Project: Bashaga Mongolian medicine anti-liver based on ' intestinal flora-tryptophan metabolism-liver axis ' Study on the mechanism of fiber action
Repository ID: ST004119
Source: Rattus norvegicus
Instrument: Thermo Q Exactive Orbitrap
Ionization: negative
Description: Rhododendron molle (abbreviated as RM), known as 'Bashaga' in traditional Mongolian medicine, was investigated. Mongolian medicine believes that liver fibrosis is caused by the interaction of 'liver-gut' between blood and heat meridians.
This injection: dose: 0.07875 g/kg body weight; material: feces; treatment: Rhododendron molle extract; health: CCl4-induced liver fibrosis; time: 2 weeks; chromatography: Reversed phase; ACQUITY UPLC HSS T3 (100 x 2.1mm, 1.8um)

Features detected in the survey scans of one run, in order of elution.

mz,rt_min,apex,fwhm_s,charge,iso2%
282.086,3.87,1.5e5,17,-,-
328.221,3.87,1.5e5,15,-,-
416.183,3.87,1.5e5,17,-,-
419.265,3.87,1.4e5,30,-,-
228.075,3.87,1.3e5,21,-,-
289.202,3.87,1.3e5,15,-,-
360.073,3.90,5.3e5,9,-,-
381.228,3.90,4.7e5,47,-,-
299.186,3.90,4.5e5,23,-,-
401.218,3.90,4.2e5,45,-,-
571.219,3.90,4.2e5,11,-,-
163.039,3.90,3.9e5,11,-,-
489.252,3.90,3.5e5,13,-,-
293.107,3.90,3.4e5,15,-,-
445.328,3.90,3.4e5,9,-,-
575.288,3.90,2.7e5,11,-,-
514.283,3.90,2.7e5,15,-,-
337.166,3.90,2.5e5,21,-,-
413.164,3.90,2.2e5,58,-,-
369.192,3.90,2.1e5,21,-,-
483.308,3.90,2.1e5,9,-,-
544.313,3.90,2.1e5,28,-,-
525.177,3.90,2.0e5,17,-,-
555.264,3.90,2.0e5,32,-,-
420.247,3.90,1.3e5,52,-,-
541.247,3.90,1.3e5,30,-,-
411.202,3.90,1.2e5,38,-,-
473.278,3.90,1.2e5,17,-,-
387.149,3.94,4.3e5,21,-,-
195.102,3.94,3.9e5,9,-,-
378.119,3.94,3.6e5,13,-,-
279.124,3.94,3.3e5,17,-,-
359.114,3.94,3.2e5,28,-,-
267.160,3.94,3.0e5,24,-,-
259.182,3.94,2.5e5,19,-,-
408.224,3.94,2.4e5,11,-,-
225.076,3.94,2.3e5,9,-,-
555.354,3.94,2.3e5,26,-,-
450.235,3.94,2.3e5,21,-,-
392.183,3.94,2.1e5,9,-,-
395.208,3.94,1.9e5,32,-,-
498.283,3.94,1.8e5,19,-,-
465.249,3.94,1.4e5,32,-,-
253.144,3.94,1.4e5,19,-,-
413.218,3.94,1.1e5,30,-,-
419.135,3.97,5.6e5,11,-,-
385.223,3.97,5.3e5,43,-,-
445.226,3.97,5.0e5,11,-,-
419.081,3.97,4.5e5,13,-,-
525.307,3.97,4.3e5,28,-,-
391.271,3.97,4.2e5,30,-,-
341.197,3.97,4.1e5,38,-,-
687.270,3.97,4.0e5,15,-,-
235.064,3.97,3.9e5,11,-,-
409.223,3.97,3.8e5,38,-,-
515.313,3.97,3.4e5,15,1,-
507.296,3.97,2.9e5,47,-,-
482.261,3.97,2.5e5,13,-,-
483.238,3.97,2.4e5,9,-,-
567.353,3.97,2.3e5,26,1,-
373.187,3.97,1.9e5,32,-,-
433.244,3.97,1.8e5,30,-,-
353.110,3.97,1.4e5,9,-,-
401.200,3.97,1.3e5,37,-,-
397.223,3.97,1.2e5,41,-,-
325.166,3.97,1.1e5,24,-,-
367.176,3.97,1.1e5,34,-,-
367.249,3.97,9.3e4,11,-,-
323.187,3.97,7.9e4,22,-,-
503.301,4.01,5.2e5,15,1,-
339.181,4.01,5.0e5,19,-,-
385.133,4.01,4.3e5,11,-,-
521.312,4.01,3.8e5,54,-,-
523.328,4.01,3.5e5,79,1,-
155.107,4.01,3.4e5,11,-,-
265.144,4.01,3.3e5,17,-,-
550.224,4.01,3.2e5,9,-,-
491.264,4.01,3.1e5,19,-,-
551.358,4.01,3.1e5,11,1,-
480.305,4.01,3.0e5,30,-,-
525.343,4.01,2.9e5,56,-,-
605.298,4.01,2.8e5,9,-,-
429.252,4.01,2.8e5,13,-,-
545.279,4.01,2.8e5,34,-,-
136.862,4.01,2.5e5,75,-,-
569.203,4.01,2.0e5,17,-,-
599.214,4.01,1.7e5,9,-,-
353.197,4.01,1.6e5,26,-,-
603.320,4.01,1.6e5,43,-,-
604.370,4.01,1.5e5,26,-,-
539.192,4.01,1.4e5,22,-,-
387.203,4.01,1.4e5,26,-,-
438.271,4.01,1.3e5,22,-,-
605.164,4.01,1.2e5,13,-,-
659.329,4.01,1.0e5,9,-,-
571.294,4.01,1.0e5,34,-,-
602.354,4.01,9.2e4,17,-,-
535.291,4.01,8.1e4,39,-,-
509.312,4.05,5.3e5,45,1,-
349.085,4.05,4.3e5,6,-,-
430.227,4.05,3.6e5,15,-,-
689.286,4.05,3.5e5,9,-,-
537.308,4.05,2.5e5,51,-,-
451.201,4.05,2.1e5,36,-,-
457.190,4.05,1.7e5,28,-,-
505.281,4.05,1.5e5,51,-,-
601.305,4.05,1.4e5,43,-,-
484.255,4.05,1.4e5,17,-,-
378.109,4.05,1.3e5,13,-,-
553.374,4.05,1.3e5,41,-,-
277.108,4.05,1.2e5,13,-,-
556.314,4.05,9.8e4,13,-,-
371.153,4.05,8.5e4,13,-,-
505.317,4.08,5.6e5,13,-,-
419.244,4.08,4.3e5,56,-,-
549.307,4.08,3.8e5,15,1,-
569.279,4.08,3.5e5,26,-,-
369.228,4.08,3.3e5,68,1,-
363.239,4.08,2.9e5,11,-,-
393.265,4.08,2.7e5,21,-,-
325.202,4.08,2.6e5,37,-,-
459.241,4.08,2.0e5,13,-,-
329.197,4.08,2.0e5,30,-,-
881.396,4.08,1.7e5,19,-,-
459.206,4.08,1.6e5,9,-,-
561.309,4.08,1.2e5,37,-,-
171.019,4.08,1.1e5,101,-,-
397.259,4.08,1.1e5,30,-,-
415.234,4.08,8.8e4,28,-,-
417.228,4.08,8.6e4,26,-,-
285.040,4.12,5.3e5,6,-,-
144.044,4.12,5.2e5,6,-,-
353.233,4.12,5.1e5,15,-,-
377.281,4.12,4.7e5,9,-,-
351.218,4.12,4.3e5,71,1,-
379.249,4.12,3.7e5,26,1,-
409.259,4.12,3.3e5,11,-,-
413.256,4.12,3.0e5,13,-,-
309.134,4.12,2.8e5,13,-,-
489.286,4.12,2.3e5,62,-,-
558.310,4.12,2.2e5,9,-,-
443.174,4.12,2.0e5,21,-,-
419.313,4.12,1.9e5,15,-,-
467.211,4.12,1.7e5,26,-,-
547.293,4.12,1.7e5,28,-,-
407.208,4.12,1.6e5,32,-,-
255.160,4.12,1.5e5,37,-,-
542.316,4.12,1.5e5,17,-,-
597.198,4.12,9.4e4,9,-,-
475.306,4.15,5.1e5,11,1,-
440.276,4.15,4.2e5,15,-,-
139.112,4.15,4.0e5,9,-,-
401.254,4.15,3.3e5,15,-,-
469.263,4.15,2.6e5,21,-,-
877.366,4.15,2.4e5,13,-,-
316.135,4.15,2.3e5,15,-,-
295.155,4.15,2.2e5,15,-,-
431.229,4.15,1.9e5,28,-,-
183.102,4.15,1.7e5,9,-,-
503.232,4.15,9.8e4,11,-,-
249.113,4.19,3.6e5,9,-,-
477.286,4.19,3.2e5,45,-,-
269.176,4.19,2.1e5,15,-,-
407.244,4.19,1.9e5,19,-,-
359.150,4.19,1.5e5,9,-,-
445.189,4.19,1.4e5,9,-,-
355.213,4.19,1.3e5,43,-,-
522.315,4.19,9.8e4,45,-,-
213.113,4.22,3.4e5,11,-,-
239.092,4.22,2.9e5,11,-,-
511.273,4.22,1.9e5,24,-,-
565.247,4.22,1.9e5,17,-,-
265.148,4.22,1.3e5,28,-,-
439.179,4.22,9.4e4,19,-,-
571.385,4.22,9.3e4,32,-,-
421.225,4.22,9.2e4,11,-,-
486.271,4.26,4.8e5,11,1,-
433.259,4.26,3.6e5,17,1,-
496.274,4.26,3.1e5,9,-,-
449.254,4.26,3.0e5,30,1,-
347.151,4.26,2.4e5,26,-,-
303.171,4.26,2.0e5,13,-,-
508.253,4.26,2.0e5,6,-,-
539.359,4.26,1.8e5,58,-,-
399.185,4.26,1.8e5,13,-,-
483.333,4.26,1.3e5,15,-,-
451.234,4.26,1.1e5,11,-,-
395.291,4.26,9.9e4,19,-,-
391.213,4.26,8.6e4,26,-,-
255.822,4.26,7.9e4,21,-,-
447.238,4.26,7.5e4,13,-,-
514.284,4.30,5.6e5,9,-,-
611.345,4.30,4.7e5,17,1,-
491.302,4.30,4.5e5,52,-,-
445.328,4.30,2.2e5,9,-,-
401.233,4.30,2.2e5,21,-,-
541.284,4.30,1.9e5,21,-,-
471.242,4.30,1.8e5,9,-,-
481.280,4.30,1.6e5,34,-,-
507.273,4.30,1.5e5,32,-,-
